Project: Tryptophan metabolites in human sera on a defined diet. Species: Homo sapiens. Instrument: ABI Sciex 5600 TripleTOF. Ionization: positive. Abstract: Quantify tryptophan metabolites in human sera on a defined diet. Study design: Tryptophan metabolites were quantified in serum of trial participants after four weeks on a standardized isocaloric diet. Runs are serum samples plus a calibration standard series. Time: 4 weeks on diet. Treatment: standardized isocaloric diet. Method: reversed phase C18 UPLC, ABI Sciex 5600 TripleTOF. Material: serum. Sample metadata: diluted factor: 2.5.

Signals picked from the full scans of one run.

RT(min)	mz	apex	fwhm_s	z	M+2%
9.62	233.105	8.7e1	14	-	-
9.62	85.001	7.1e1	60	-	-
9.62	179.161	5.9e1	21	-	-
9.62	258.914	5.6e1	21	-	-
9.66	207.158	6.1e2	7	-	-
9.66	111.089	4.6e2	7	-	-
9.66	155.120	4.4e2	11	-	-
9.66	221.174	2.6e2	21	-	-
9.66	169.100	2.3e2	18	-	-
9.66	95.092	2.0e2	9	-	-
9.66	249.213	1.8e2	18	-	-
9.66	200.095	1.8e2	11	-	-
9.66	235.121	1.6e2	9	-	-
9.66	104.017	1.3e2	39	-	-
9.66	203.165	1.3e2	39	-	-
9.66	364.249	1.1e2	32	-	-
9.66	271.180	9.8e1	18	-	-
9.66	256.292	9.5e1	9	-	-
9.66	145.062	8.3e1	18	-	-
9.70	355.149	6.6e2	16	-	-
9.70	356.153	3.4e2	14	-	-
9.70	310.273	3.1e2	14	-	-
9.70	139.088	2.5e2	11	-	-
9.70	308.256	2.2e2	16	-	-
9.70	323.184	1.4e2	16	-	-
9.70	158.018	8.5e1	53	-	-
9.70	128.081	8.1e1	46	-	-
9.74	335.165	5.9e2	28	-	-
9.74	366.268	5.8e2	11	-	-
9.74	205.106	5.6e2	11	-	-
9.74	305.231	5.4e2	14	-	-
9.74	307.187	4.4e2	18	-	-
9.74	263.155	4.3e2	11	-	-
9.74	341.133	4.1e2	14	-	-
9.74	265.169	3.9e2	18	-	-
9.74	389.296	3.9e2	23	-	-
9.74	123.065	3.7e2	14	-	-
9.74	300.177	3.7e2	16	-	-
9.74	251.154	3.4e2	18	-	-
9.74	182.979	3.4e2	11	-	-
9.74	327.116	2.9e2	12	-	-
9.74	145.968	2.8e2	14	-	-
9.74	187.079	2.4e2	28	-	-
9.74	167.122	2.2e2	32	-	-
9.74	94.973	2.2e2	30	-	-
9.74	99.955	2.1e2	16	-	-
9.74	144.115	1.9e2	14	-	-
9.74	291.190	1.8e2	9	-	-
9.74	172.150	1.7e2	23	-	-
9.74	149.107	1.7e2	74	-	-
9.74	354.305	1.7e2	9	-	-
9.74	103.965	1.6e2	46	-	-
9.74	125.997	1.6e2	14	-	-
9.74	123.109	1.4e2	28	-	-
9.74	155.016	1.3e2	18	-	-
9.74	99.052	1.3e2	32	-	-
9.74	194.136	1.2e2	11	-	-
9.74	131.979	1.2e2	48	-	-
9.74	93.077	1.2e2	34	-	-
9.74	267.149	1.2e2	39	-	-
9.74	158.169	1.1e2	28	-	-
9.74	158.098	1.1e2	14	-	-
9.74	86.067	1.1e2	18	-	-
9.74	73.950	1.1e2	28	-	-
9.74	158.133	1.0e2	23	-	-
9.78	269.168	6.0e2	16	-	-
9.78	195.121	4.0e2	18	-	-
9.78	224.188	1.2e2	14	-	-
9.78	251.192	8.5e1	23	-	-
9.78	324.256	6.9e1	18	-	-
9.78	152.083	5.9e1	28	-	-
9.81	357.261	5.4e2	12	-	-
9.81	135.056	5.3e1	23	-	-
9.85	233.142	2.0e2	14	-	-
9.85	258.198	1.1e2	14	-	-
9.89	121.111	1.8e2	16	-	-
9.89	239.186	1.5e2	16	-	-
9.89	151.126	1.2e2	55	-	-
9.89	134.082	5.9e1	14	-	-
9.93	269.202	6.8e2	16	-	-
9.93	207.122	1.0e2	16	-	-
9.93	97.072	7.0e1	44	-	-
9.93	137.074	6.0e1	18	-	-
9.97	74.065	1.2e2	23	-	-
10.01	267.188	6.8e2	11	-	-
10.01	153.105	6.5e2	14	-	-
10.01	135.092	4.5e2	9	-	-
10.01	373.229	3.9e2	11	-	-
10.01	413.226	3.8e2	18	-	-
10.01	139.125	3.7e2	16	-	-
10.01	107.094	2.7e2	9	-	-
10.01	292.222	2.1e2	16	-	-
10.01	209.102	1.9e2	34	-	-
10.01	311.182	1.4e2	25	-	-
10.01	81.076	1.0e2	18	-	-
10.01	154.105	9.5e1	23	-	-
10.01	145.064	8.0e1	16	-	-
10.01	193.103	7.9e1	23	-	-
10.01	252.222	5.7e1	16	-	-
10.01	101.068	5.6e1	21	-	-
10.01	171.015	5.4e1	16	-	-
10.01	111.127	4.5e1	14	-	-
10.04	239.151	5.3e2	14	-	-
10.04	223.192	4.5e2	14	-	-
10.04	153.142	4.3e2	16	-	-
10.04	135.129	3.4e2	14	-	-
10.04	163.127	1.2e2	11	-	-
10.04	258.916	8.7e1	28	-	-
10.04	271.146	7.7e1	14	-	-
10.04	101.950	5.6e1	14	-	-
10.04	186.168	3.1e1	18	-	-
10.08	246.174	3.2e2	7	-	-
10.08	305.194	1.9e2	16	-	-
10.08	70.996	7.6e1	18	-	-
10.08	161.114	6.2e1	14	-	-
10.12	110.969	1.0e2	41	-	-
10.16	401.263	2.6e2	18	-	-
10.16	203.074	1.0e2	71	-	-
10.20	355.251	5.2e2	11	-	-
10.20	383.336	3.5e2	11	-	-
10.20	477.363	3.3e2	11	-	-
10.20	371.146	2.2e2	103	-	-
10.20	261.162	2.1e2	21	-	-
10.20	251.190	1.6e2	18	-	-
10.20	227.153	1.5e2	21	-	-
10.20	441.262	1.4e2	16	-	-
10.20	172.150	1.4e2	11	-	-
10.20	250.208	1.2e2	18	-	-
10.20	200.185	9.8e1	28	-	-
10.20	323.185	9.4e1	32	-	-
10.20	321.166	9.1e1	11	-	-
10.20	278.206	9.0e1	11	-	-
10.20	200.095	7.2e1	25	-	-
10.20	239.263	6.6e1	34	-	-
10.24	193.142	7.1e2	11	-	-
10.24	251.154	4.2e2	14	-	-
10.24	297.164	4.1e2	16	-	-
10.24	331.247	3.3e2	18	-	-
10.24	267.186	3.2e2	21	-	-
10.24	211.154	2.6e2	14	-	-
10.24	169.103	2.2e2	16	-	-
10.24	353.242	2.0e2	11	-	-
10.24	175.131	1.5e2	16	-	-
10.24	188.075	1.2e2	34	-	-
10.24	312.288	1.1e2	14	-	-
10.24	351.222	1.1e2	16	-	-
10.24	257.165	1.1e2	32	-	-
10.24	209.137	9.4e1	21	-	-
10.24	141.001	8.5e1	55	-	-
10.27	355.215	2.7e2	16	-	-
10.27	237.174	2.5e2	9	-	-
10.27	213.133	1.5e2	16	-	-
10.27	297.199	1.3e2	21	-	-
10.27	141.103	1.1e2	32	-	-
10.27	293.265	1.0e2	14	-	-
10.27	274.122	9.2e1	14	-	-
10.27	271.222	8.1e1	16	-	-
10.31	273.200	7.1e2	21	-	-
10.31	287.216	5.6e2	18	-	-
10.31	293.169	4.3e2	18	-	-
10.31	339.218	1.8e2	32	-	-
10.31	302.175	1.1e2	18	-	-
10.31	353.357	1.1e2	46	-	-
10.31	234.007	8.7e1	85	-	-
10.31	138.992	7.9e1	41	-	-
10.31	399.247	6.8e1	16	-	-
10.39	253.168	5.6e2	18	-	-
10.39	383.249	5.0e2	16	-	-
10.39	271.183	2.6e2	18	-	-
10.39	69.998	1.9e2	69	-	-
10.39	383.213	1.7e2	21	-	-
10.39	155.121	1.5e2	83	-	-
10.39	179.124	1.4e2	62	-	-
10.39	275.194	1.3e2	44	-	-
10.39	81.075	1.1e2	16	-	-
10.39	386.284	1.1e2	16	-	-
10.39	281.204	1.1e2	21	-	-
10.39	167.159	8.0e1	14	-	-
10.39	170.107	7.4e1	12	-	-
10.39	101.972	6.4e1	30	-	-
10.43	276.263	6.8e2	28	-	-
10.43	220.136	4.8e2	21	-	-
10.43	239.188	4.4e2	12	-	-
10.43	263.155	3.4e2	16	-	-
10.43	139.124	3.2e2	12	-	-
10.43	124.098	3.1e2	51	-	-
10.43	305.192	3.1e2	23	-	-
10.43	95.093	3.0e2	9	-	-
10.43	239.115	3.0e2	32	-	-
10.43	187.114	2.5e2	18	-	-
10.43	236.963	2.4e2	78	-	-
10.43	359.247	2.4e2	14	-	-
10.43	163.126	2.2e2	9	-	-
10.43	306.238	2.2e2	37	-	-
10.43	126.972	2.1e2	16	-	-
10.43	309.163	2.1e2	18	-	-
10.43	133.113	2.1e2	28	-	-
10.43	308.254	1.9e2	32	-	-
10.43	291.190	1.8e2	39	-	-
10.43	372.141	1.7e2	18	-	-
